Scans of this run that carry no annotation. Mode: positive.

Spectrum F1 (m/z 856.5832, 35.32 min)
183.9975 (100)
184.9767 (4)
657.6404 (11)
671.6998 (8)
769.6372 (5)
796.5204 (6)
797.5656 (5)
838.7247 (10)

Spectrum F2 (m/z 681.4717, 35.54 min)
184.0181 (3)
199.1375 (4)
229.0781 (3)
251.1118 (6)
259.0305 (6)
262.2224 (3)
277.0732 (4)
393.3045 (5)
411.3776 (5)
501.5147 (12)
519.4913 (5)
543.3688 (35)
545.3741 (20)
557.4467 (19)
561.4147 (55)
569.3744 (4)
597.4765 (9)
607.4081 (8)
624.4512 (4)
625.4124 (38)
663.5027 (100)

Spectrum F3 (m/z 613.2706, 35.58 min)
239.1845 (42)
327.2783 (7)
340.0218 (16)
501.4045 (5)
557.3933 (43)
594.7013 (4)
596.2073 (100)

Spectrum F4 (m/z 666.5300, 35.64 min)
184.0014 (100)
184.9913 (34)
186.0007 (15)
542.5074 (7)
610.4749 (7)
648.5768 (5)

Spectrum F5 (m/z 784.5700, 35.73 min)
184.0107 (100)
184.9982 (22)
186.0024 (7)
599.5949 (4)
643.5741 (10)
725.5796 (4)
766.6326 (6)

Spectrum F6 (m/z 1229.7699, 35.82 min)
366.1320 (19)
522.5892 (28)
540.6832 (100)
669.6880 (8)
690.3302 (13)
702.7004 (16)
716.7890 (5)
802.6168 (6)
832.6711 (8)
864.5358 (53)
865.3388 (8)
932.6610 (16)
987.6746 (10)
1003.0852 (6)
1026.7968 (56)
1043.6963 (7)
1044.5414 (9)
1048.3741 (7)
1067.8225 (21)
1122.8812 (5)
1211.8162 (30)
1214.0275 (5)

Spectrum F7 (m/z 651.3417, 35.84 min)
184.0175 (4)
193.0567 (5)
277.2285 (7)
295.2368 (70)
321.9643 (31)
341.2655 (5)
459.2900 (3)
539.2914 (8)
594.4480 (4)
595.3646 (100)
632.6805 (3)
634.2374 (71)

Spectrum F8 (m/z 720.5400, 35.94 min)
184.0145 (89)
185.0026 (27)
186.0220 (11)
238.2072 (4)
336.2071 (100)
357.2133 (4)
362.2225 (8)
364.2243 (9)
385.2649 (47)
579.5125 (4)
702.5390 (20)

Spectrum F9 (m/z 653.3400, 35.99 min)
277.3324 (4)
295.2420 (42)
296.2763 (19)
297.2497 (21)
321.9745 (13)
323.0537 (8)
324.0011 (19)
341.2931 (8)
367.4303 (6)
369.3791 (6)
596.4202 (15)
597.4025 (34)
634.7899 (17)
636.1639 (100)

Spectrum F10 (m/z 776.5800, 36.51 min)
184.0439 (41)
506.4518 (6)
577.5695 (8)
591.6116 (75)
635.5385 (100)
636.1851 (5)
758.6259 (4)

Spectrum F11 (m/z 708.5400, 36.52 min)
184.0069 (100)
184.9862 (31)
185.9936 (13)
350.2072 (34)
359.2233 (12)
652.4355 (20)
690.5306 (7)

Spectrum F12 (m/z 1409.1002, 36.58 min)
703.5876 (64)
704.6265 (7)
705.5969 (5)
706.5641 (82)
717.6303 (4)
720.5290 (9)
887.6481 (4)
888.8275 (7)
889.6444 (100)

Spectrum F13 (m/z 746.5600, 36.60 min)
184.0115 (100)
184.9997 (23)
186.0162 (10)
359.2877 (6)
362.2006 (68)
385.2415 (26)
386.1903 (3)
388.2556 (24)
605.5587 (9)
687.4453 (4)
728.5266 (17)

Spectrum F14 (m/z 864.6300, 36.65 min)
520.5766 (9)
521.5463 (16)
522.5488 (20)
539.5754 (3)
540.5506 (13)
679.7105 (7)
728.5679 (19)
846.6643 (100)

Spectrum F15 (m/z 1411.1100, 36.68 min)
703.6626 (28)
704.6277 (54)
705.6342 (35)
706.5833 (51)
707.5828 (65)
708.6656 (41)
718.6770 (3)
721.6986 (7)
722.5968 (4)
889.6000 (34)
890.6851 (100)
891.6536 (76)

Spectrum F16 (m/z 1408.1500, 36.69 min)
686.5625 (4)
703.6052 (47)
704.6719 (100)
705.6852 (54)
886.7527 (30)
887.6987 (60)
888.6322 (52)

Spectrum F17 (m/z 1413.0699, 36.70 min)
706.5471 (100)
707.5879 (100)
708.6934 (5)
720.6058 (15)
721.5781 (15)
889.7332 (7)
890.6747 (8)
1354.0629 (6)

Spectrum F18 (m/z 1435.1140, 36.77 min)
685.7059 (3)
703.6381 (65)
704.5442 (5)
731.7692 (6)
732.6174 (85)
746.6001 (9)
914.7900 (7)
915.6912 (100)

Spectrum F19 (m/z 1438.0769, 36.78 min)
704.5677 (5)
705.6261 (4)
706.5750 (100)
707.6862 (3)
720.6332 (12)
731.6028 (4)
732.5653 (98)
733.5894 (5)
734.6258 (7)
746.6019 (16)
889.7443 (4)
915.7283 (9)
916.5974 (4)
917.6941 (7)
918.7485 (4)
1379.1613 (5)

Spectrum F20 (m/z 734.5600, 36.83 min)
184.0336 (100)
185.0266 (28)
186.0246 (11)
376.2579 (5)

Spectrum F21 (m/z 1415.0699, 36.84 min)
706.5857 (38)
707.6058 (100)
708.6055 (97)
709.5837 (36)
720.6543 (5)
721.6378 (12)
722.6256 (13)
723.6056 (5)
890.6204 (4)
891.7023 (7)
892.6677 (5)
1356.0829 (7)

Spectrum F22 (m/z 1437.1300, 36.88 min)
686.6453 (3)
703.6597 (38)
704.6488 (56)
705.6359 (34)
706.5828 (18)
707.6311 (11)
718.6855 (4)
730.6979 (16)
731.6092 (13)
732.6146 (46)
733.6337 (91)
734.6196 (64)
746.6890 (5)
747.6835 (13)
748.6208 (5)
915.6942 (43)
916.6820 (100)
917.6888 (83)
1378.1171 (4)

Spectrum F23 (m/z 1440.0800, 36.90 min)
706.5864 (56)
707.5853 (87)
708.5788 (47)
720.6108 (9)
721.6217 (13)
722.6696 (6)
732.6188 (52)
733.5997 (100)
734.6154 (67)
746.6787 (8)
747.5984 (15)
748.6287 (10)
890.6272 (6)
891.6879 (4)
916.6882 (5)
917.7388 (5)
1381.0959 (13)

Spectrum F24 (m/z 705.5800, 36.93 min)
184.0443 (100)
185.0340 (37)
186.0463 (12)
687.6329 (20)

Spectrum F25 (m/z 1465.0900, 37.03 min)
732.6147 (100)
733.6103 (98)
746.6071 (14)
747.6219 (16)
758.5995 (4)
759.6832 (3)
915.6599 (5)
916.6689 (6)
1406.0851 (6)

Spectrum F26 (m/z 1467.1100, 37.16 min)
703.6260 (17)
707.5947 (3)
732.6100 (42)
733.6310 (95)
734.6233 (100)
735.5997 (47)
746.7483 (4)
747.7459 (13)
748.6644 (15)
749.6763 (7)
760.7408 (6)
761.6935 (4)
764.5743 (26)
916.7389 (4)
917.7991 (5)
947.7623 (27)
1408.2449 (10)

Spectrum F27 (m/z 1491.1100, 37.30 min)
732.6071 (100)
733.6163 (92)
746.6743 (11)
747.6340 (12)
758.6185 (92)
759.6543 (98)
772.6469 (12)
773.6654 (10)
915.6633 (5)
916.6644 (5)
941.7383 (5)
942.6765 (7)
1432.2440 (8)

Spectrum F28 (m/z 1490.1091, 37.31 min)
732.5905 (87)
733.5748 (3)
746.6127 (11)
757.6368 (4)
758.6199 (100)
772.6234 (12)
915.6779 (6)
941.6838 (5)
1431.1646 (6)

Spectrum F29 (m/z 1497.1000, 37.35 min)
707.6693 (3)
732.5995 (88)
733.5945 (86)
746.6763 (16)
747.7196 (10)
764.6038 (93)
765.6214 (100)
778.5997 (9)
779.7058 (12)
790.7066 (6)
791.7025 (5)
794.7400 (3)
915.8185 (5)
916.7113 (4)
947.7728 (4)
948.8170 (5)
977.7557 (5)
1438.2646 (9)

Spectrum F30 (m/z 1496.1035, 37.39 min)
706.5827 (4)
732.5858 (82)
746.7039 (13)
764.6127 (100)
778.6270 (13)
790.6140 (5)
915.7047 (4)
947.7479 (4)
1437.2234 (6)

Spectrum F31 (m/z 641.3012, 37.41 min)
249.2992 (4)
267.2035 (83)
339.9545 (24)
420.2766 (4)
528.2954 (5)
583.3555 (7)
584.3577 (51)
585.3600 (24)
623.6582 (19)
624.2886 (100)

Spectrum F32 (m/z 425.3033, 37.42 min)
175.1093 (9)
203.1021 (39)
204.0947 (4)
221.0994 (3)
233.1416 (6)
243.0836 (3)
257.0908 (30)
313.1445 (20)
368.2518 (4)
369.2334 (100)
397.3076 (4)
407.3157 (5)

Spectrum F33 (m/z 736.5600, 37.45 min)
184.0284 (100)
185.0195 (49)
186.0254 (50)
187.0099 (12)
187.9967 (3)
677.4692 (3)

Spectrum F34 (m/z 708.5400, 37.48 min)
184.0098 (100)
185.0052 (31)
185.9948 (12)

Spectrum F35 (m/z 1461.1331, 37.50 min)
703.6110 (62)
729.5592 (5)
732.5887 (5)
754.6876 (3)
758.5954 (85)
759.4707 (3)
772.6881 (9)
915.7463 (4)
941.6775 (100)

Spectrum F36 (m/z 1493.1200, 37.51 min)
703.6597 (5)
732.5881 (48)
733.6115 (100)
734.6057 (85)
735.5932 (35)
746.6923 (5)
747.6370 (15)
748.6136 (13)
749.6323 (5)
758.6292 (32)
759.6074 (85)
760.6274 (100)
761.6392 (59)
773.6976 (13)
774.6025 (19)
775.6097 (8)
790.7617 (5)
916.8076 (6)
942.7079 (5)
943.7736 (8)
973.6665 (6)
1434.2067 (13)

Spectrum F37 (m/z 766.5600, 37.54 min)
184.0157 (100)
184.9878 (17)
186.0115 (5)
525.3383 (5)
625.5478 (16)

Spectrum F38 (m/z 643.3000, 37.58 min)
267.2407 (42)
268.2307 (14)
269.2390 (18)
339.9992 (5)
341.0891 (4)
341.9870 (12)
626.2196 (100)

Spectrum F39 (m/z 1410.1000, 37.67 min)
677.9216 (3)
678.6011 (80)
692.6343 (8)
703.6321 (58)
704.6260 (62)
705.7258 (3)
706.6122 (77)
707.5909 (64)
718.7017 (3)
720.6111 (6)
721.5975 (7)
732.5899 (58)
733.6202 (5)
746.7089 (9)
887.7646 (3)
889.6433 (86)
890.6633 (100)
891.5029 (3)
915.7977 (10)
1351.1576 (7)

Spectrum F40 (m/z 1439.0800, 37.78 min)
706.5983 (87)
707.6077 (82)
720.5885 (11)
721.6650 (12)
732.6031 (84)
733.5919 (100)
746.6947 (13)
747.6937 (7)
889.7291 (6)
890.7050 (6)
915.6628 (4)
916.7950 (6)
1380.0564 (13)

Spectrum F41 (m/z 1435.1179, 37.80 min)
703.5959 (63)
717.7851 (3)
732.5876 (75)
746.6602 (9)
915.6558 (100)

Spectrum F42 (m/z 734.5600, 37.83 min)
184.0722 (100)
185.0524 (30)
186.0500 (12)

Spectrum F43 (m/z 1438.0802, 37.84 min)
705.8524 (6)
706.5928 (89)
720.5919 (13)
732.6000 (100)
733.6001 (4)
746.6843 (14)
889.7186 (5)
915.6438 (6)
917.7521 (4)
1379.1400 (4)

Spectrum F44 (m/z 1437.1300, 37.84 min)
678.7615 (9)
679.7239 (15)
692.5890 (3)
703.7079 (22)
704.6095 (72)
705.5963 (29)
718.6661 (3)
732.6008 (47)
733.6202 (79)
734.6543 (37)
746.6777 (4)
747.5834 (13)
758.5629 (15)
759.6938 (12)
835.7289 (3)
887.7251 (6)
915.6603 (37)
916.7238 (100)
917.7651 (63)
918.6046 (6)
1378.0150 (4)

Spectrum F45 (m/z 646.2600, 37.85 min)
267.2606 (12)
268.3132 (34)
269.2846 (42)
270.3040 (11)
281.3008 (44)
308.2397 (7)
311.2210 (7)
336.2887 (13)
342.1606 (19)
343.1180 (11)
344.0433 (14)
362.3304 (8)
364.1406 (12)
548.7161 (22)
589.4233 (27)
590.5100 (12)
600.4489 (13)
610.8683 (15)
627.7183 (31)
628.3989 (96)
629.4140 (100)
637.9872 (21)

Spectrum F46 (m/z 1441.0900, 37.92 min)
706.5900 (38)
707.5695 (92)
708.5676 (87)
709.5697 (29)
720.6729 (6)
721.6815 (14)
722.6945 (11)
723.6959 (9)
732.5851 (36)
733.5939 (85)
734.5945 (100)
735.6066 (40)
736.5526 (3)
746.6503 (5)
747.6154 (10)
748.7096 (13)
749.6516 (6)
890.7323 (4)
891.7124 (3)
917.6747 (5)
918.6035 (3)
1382.1780 (17)

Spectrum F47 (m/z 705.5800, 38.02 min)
184.0231 (100)
184.9910 (29)
186.0139 (12)
687.6873 (17)

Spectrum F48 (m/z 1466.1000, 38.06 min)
706.6849 (3)
707.6678 (4)
732.6031 (56)
733.6191 (100)
734.6210 (56)
746.6913 (7)
747.6602 (11)
748.6174 (7)
759.7388 (6)
760.7007 (4)
916.7615 (5)
917.7410 (5)
1407.0999 (5)

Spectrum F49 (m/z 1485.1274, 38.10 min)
702.7429 (5)
703.6059 (59)
732.5945 (5)
733.6740 (5)
752.6466 (6)
753.6512 (8)
782.6348 (95)
783.6711 (4)
796.7162 (7)
885.7593 (3)
965.6796 (100)

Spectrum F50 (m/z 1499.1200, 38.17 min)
716.7902 (5)
717.7737 (3)
732.5995 (50)
733.6199 (56)
740.6809 (3)
746.6329 (10)
747.6993 (6)
758.8832 (4)
765.9802 (6)
766.6407 (98)
767.6523 (100)
780.8444 (9)
781.7608 (6)
783.7385 (3)
793.7412 (5)
915.7520 (3)
916.7511 (5)
1440.2574 (10)

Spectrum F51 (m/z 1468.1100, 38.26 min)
707.4526 (4)
708.6827 (4)
732.6030 (43)
733.6142 (71)
734.6301 (100)
735.6168 (80)
736.6353 (58)
746.6924 (8)
747.6732 (9)
748.7336 (14)
749.7156 (10)
750.6965 (8)
760.6113 (5)
915.6346 (4)
917.6359 (4)
918.7555 (6)
1409.1260 (9)

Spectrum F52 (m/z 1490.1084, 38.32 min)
732.6069 (93)
746.6698 (11)
758.6076 (100)
772.7043 (13)
915.7493 (5)
941.7764 (5)
1431.1162 (6)

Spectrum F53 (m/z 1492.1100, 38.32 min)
732.6187 (65)
733.6329 (94)
734.6382 (56)
746.7041 (7)
747.7195 (15)
748.7140 (8)
758.6620 (60)
759.6666 (100)
760.6570 (67)
772.6857 (7)
773.7015 (17)
774.6736 (10)
915.7798 (3)
916.7100 (6)
917.7223 (4)
942.8110 (4)
943.7513 (4)
1433.1575 (13)

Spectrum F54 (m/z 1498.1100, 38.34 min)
732.5875 (57)
746.6301 (12)
765.7346 (3)
766.6208 (100)
780.7090 (13)
792.6545 (4)
915.7429 (8)
949.7732 (3)
1439.2307 (6)

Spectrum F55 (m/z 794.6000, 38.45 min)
184.0361 (100)
185.0116 (21)
186.0248 (5)
651.6023 (3)
653.6121 (11)

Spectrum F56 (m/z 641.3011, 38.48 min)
249.2142 (4)
267.2486 (81)
339.9962 (24)
624.2110 (100)
624.8531 (3)

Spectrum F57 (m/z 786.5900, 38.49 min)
124.9997 (4)
184.0733 (100)
185.0770 (23)
186.0778 (12)

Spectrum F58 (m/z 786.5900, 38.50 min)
184.0162 (100)
184.9933 (26)
186.0112 (12)
645.5271 (22)
727.5187 (5)
743.5010 (27)

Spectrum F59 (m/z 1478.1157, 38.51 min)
720.6083 (79)
732.6636 (19)
734.5758 (13)
746.6193 (21)
758.6113 (100)
760.6935 (4)
772.6327 (12)
903.7345 (7)
941.7200 (5)
1419.2188 (7)

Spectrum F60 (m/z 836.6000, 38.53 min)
184.0182 (100)
185.0022 (20)
185.9989 (3)
651.5702 (14)

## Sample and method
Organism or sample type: Homo sapiens
Instrument: LTQ Orbitrap Velos
Preparation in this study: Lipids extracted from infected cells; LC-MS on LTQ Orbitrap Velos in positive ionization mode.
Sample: material: cells; strain: 2B4; time: 48 h post-infection; dose: MOI 5; method: lipidomics, positive ionization, LTQ Orbitrap Velos; treatment: icSARS-CoV infection
Dataset: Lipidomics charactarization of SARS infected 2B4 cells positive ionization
